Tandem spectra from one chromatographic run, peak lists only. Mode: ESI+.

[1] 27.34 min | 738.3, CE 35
mz,relative abundance %
290.2,14.4
331.0,8.4
470.4,7.6
484.4,7.0
493.0,5.7
499.1,7.2
517.3,38.5
535.0,18.0
680.1,10.0
719.7,22.4
720.3,100.0
721.1,6.0

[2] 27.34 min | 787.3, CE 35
mz,relative abundance %
247.1,41.6
258.3,31.6
457.2,80.1
561.0,100.0
622.5,78.6
626.4,26.9
640.3,28.4
703.2,35.4
757.4,17.7
768.4,22.3
773.2,29.2

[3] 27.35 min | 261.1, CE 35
mz,relative abundance %
129.1,15.0
147.0,8.2
243.1,100.0

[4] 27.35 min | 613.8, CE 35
mz,relative abundance %
173.0,27.9
246.1,17.7
346.1,38.8
382.5,46.0
430.2,52.3
448.2,29.2
458.0,35.6
505.9,100.0
519.9,21.7
524.4,24.4
553.3,25.8
565.4,20.2
568.6,30.0
591.2,45.4
595.3,57.7

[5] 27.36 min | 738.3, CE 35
mz,relative abundance %
257.4,4.7
380.2,4.2
419.5,3.7
498.8,4.2
517.3,55.5
535.2,24.4
702.0,16.9
720.1,100.0
720.8,10.9

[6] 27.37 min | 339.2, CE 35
mz,relative abundance %
112.9,2.7
113.9,3.2
115.0,8.2
116.0,4.6
140.0,2.5
158.0,10.7
166.1,15.6
175.0,49.2
181.9,2.9
261.3,12.4
267.0,2.5
276.2,2.1
279.1,100.0
280.2,65.9
293.2,3.2
297.3,2.9
303.7,3.1
304.3,27.0
305.3,14.3
321.1,48.3
322.1,28.5
324.7,2.5
332.8,13.4
333.5,4.9

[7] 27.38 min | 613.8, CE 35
mz,relative abundance %
247.1,15.9
275.0,12.1
286.2,46.6
342.5,18.1
400.2,20.0
414.3,50.1
464.0,15.4
468.1,13.2
470.5,21.4
498.0,14.8
515.4,16.8
550.8,23.3
560.6,10.4
575.0,35.7
576.9,31.3
578.1,18.1
582.4,41.7
592.0,100.0
596.9,60.4

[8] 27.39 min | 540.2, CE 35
mz,relative abundance %
168.1,4.4
227.9,4.1
228.9,2.8
318.1,89.3
319.2,70.1
336.0,6.0
337.1,2.1
375.2,5.0
409.3,2.1
521.3,56.2
522.2,100.0
528.7,3.8

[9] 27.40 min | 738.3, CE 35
mz,relative abundance %
273.0,4.7
292.1,2.5
482.0,5.4
486.1,2.6
499.2,20.7
517.2,14.4
521.0,3.2
535.0,9.4
618.2,3.4
625.3,3.3
627.9,3.3
632.2,3.2
720.2,100.0
721.3,8.6

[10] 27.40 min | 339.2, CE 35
mz,relative abundance %
113.1,2.3
114.9,4.5
130.1,2.7
147.1,5.3
158.1,2.1
166.0,13.0
175.1,42.1
261.1,7.0
276.2,3.2
279.2,100.0
280.2,42.6
297.1,3.2
304.1,28.8
305.2,12.0
311.2,2.5
321.1,26.3
322.2,30.7
333.0,7.0

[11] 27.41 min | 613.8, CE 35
mz,relative abundance %
187.1,18.3
204.0,19.5
244.9,16.8
352.4,28.4
353.4,20.5
370.2,67.3
406.4,23.8
415.7,13.3
442.6,21.1
447.1,23.1
449.0,32.8
479.3,56.6
480.0,15.5
483.7,17.9
486.4,34.9
498.4,53.7
516.3,22.8
549.3,22.5
551.3,27.1
565.3,32.4
566.0,100.0
569.6,14.9
572.5,32.6
576.9,31.4
578.7,17.5
582.6,61.6
593.5,45.3
595.2,51.5

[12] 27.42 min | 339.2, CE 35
mz,relative abundance %
113.9,6.2
140.3,2.8
147.0,2.2
156.8,3.8
158.1,8.4
159.0,3.5
166.1,12.8
175.2,29.4
207.3,4.1
261.2,13.8
276.1,12.6
277.3,2.3
279.2,100.0
280.1,74.3
293.3,7.0
295.1,8.4
301.6,2.2
304.2,23.8
305.2,28.3
321.3,14.4
322.3,44.9
332.6,6.0

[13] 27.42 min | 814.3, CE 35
mz,relative abundance %
318.1,25.4
336.3,14.9
497.2,16.4
521.3,44.8
541.6,2.4
579.3,6.3
666.8,9.4
682.9,18.2
758.6,4.9
796.3,100.0

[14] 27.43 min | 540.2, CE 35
mz,relative abundance %
227.8,5.7
318.3,49.2
319.2,61.8
336.0,2.7
422.5,2.4
445.9,3.1
518.9,6.7
522.1,100.0

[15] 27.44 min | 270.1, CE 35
mz,relative abundance %
110.0,5.4
156.0,100.0
166.1,2.2
224.2,60.5
252.1,60.9
253.2,3.2

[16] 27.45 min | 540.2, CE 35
mz,relative abundance %
209.9,2.6
227.0,2.5
227.9,4.8
229.1,4.2
259.1,2.0
295.4,3.6
301.0,2.8
318.0,72.5
319.2,95.4
336.0,5.8
337.4,2.4
375.3,2.6
433.2,5.0
521.3,30.2
522.2,100.0

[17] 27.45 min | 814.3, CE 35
mz,relative abundance %
276.2,11.7
294.0,7.4
318.1,80.9
478.6,8.1
479.4,27.9
497.2,2.7
497.9,4.7
521.1,100.0
539.2,16.4
582.5,3.3
648.9,3.3
652.3,2.6
695.6,11.5
778.2,18.5
783.1,6.9
796.2,66.0

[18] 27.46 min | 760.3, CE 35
mz,relative abundance %
268.2,8.9
312.2,24.9
375.1,5.5
471.3,100.0
539.2,8.9
557.3,13.6
561.7,7.3
586.4,2.4
614.1,3.2
699.5,4.4
715.5,8.6
742.4,37.5
743.3,22.6
744.4,5.2

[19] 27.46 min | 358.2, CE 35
mz,relative abundance %
132.0,3.4
227.1,100.0
340.2,3.0

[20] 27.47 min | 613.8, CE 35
mz,relative abundance %
266.6,29.7
267.2,52.6
387.1,100.0
401.6,62.3
440.1,31.1
519.2,16.4
595.2,92.6

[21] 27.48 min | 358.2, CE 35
mz,relative abundance %
132.0,3.8
227.1,100.0
340.3,5.4

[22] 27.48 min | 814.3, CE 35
mz,relative abundance %
276.3,6.7
293.8,4.5
318.3,58.2
335.9,16.4
469.3,5.5
497.2,19.4
520.2,2.2
521.2,90.7
548.4,8.7
577.2,9.5
626.4,9.1
706.3,4.7
753.3,3.5
796.3,100.0
797.3,4.7

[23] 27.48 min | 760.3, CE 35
mz,relative abundance %
268.3,2.8
312.3,10.4
471.3,100.0
472.4,2.1
539.1,2.8
557.4,19.6
715.4,7.5
725.4,3.2
742.4,33.4
743.4,17.0

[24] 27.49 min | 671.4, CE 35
mz,relative abundance %
208.1,15.6
272.1,19.1
300.2,34.9
354.5,25.1
355.3,83.6
373.3,54.0
395.4,27.3
411.6,24.2
428.3,100.0
468.8,21.4
485.4,21.4
652.6,39.0
653.3,37.1
654.5,42.0
663.8,15.2

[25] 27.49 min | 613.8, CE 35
mz,relative abundance %
213.2,9.5
295.7,9.7
303.7,13.6
313.8,11.5
353.3,14.6
388.5,5.8
468.5,23.4
480.7,18.1
488.4,14.3
551.3,31.3
563.1,100.0
565.7,42.3

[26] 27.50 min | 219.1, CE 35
mz,relative abundance %
132.0,40.3
173.1,85.4
201.0,100.0

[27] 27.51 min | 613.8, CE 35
mz,relative abundance %
182.6,77.6
614.0,100.0

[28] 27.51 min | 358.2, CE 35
mz,relative abundance %
227.1,100.0
340.2,9.9
349.2,3.4

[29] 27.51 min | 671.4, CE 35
mz,relative abundance %
208.2,6.6
226.3,32.3
244.3,7.9
255.2,29.0
272.3,27.1
300.0,100.0
316.9,8.8
337.5,31.8
354.1,32.3
355.4,90.3
372.2,11.5
411.3,41.4
426.2,9.6
428.1,83.4
484.3,15.5
485.2,27.4
525.5,35.0
542.7,13.9
543.5,27.8
571.8,8.2
617.0,11.2
653.4,24.7
654.4,73.2

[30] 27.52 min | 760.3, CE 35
mz,relative abundance %
244.1,3.6
268.1,4.3
312.2,9.6
420.0,2.7
471.2,100.0
500.1,2.3
540.3,2.4
557.2,36.8
586.3,5.2
594.8,2.4
630.7,6.7
697.5,3.9
715.5,4.6
742.4,38.5
743.4,42.5
744.6,6.0

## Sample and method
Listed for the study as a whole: food metagenome, blank sample
MS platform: LTQ-FT (Thermo Fisher Scientific)
Run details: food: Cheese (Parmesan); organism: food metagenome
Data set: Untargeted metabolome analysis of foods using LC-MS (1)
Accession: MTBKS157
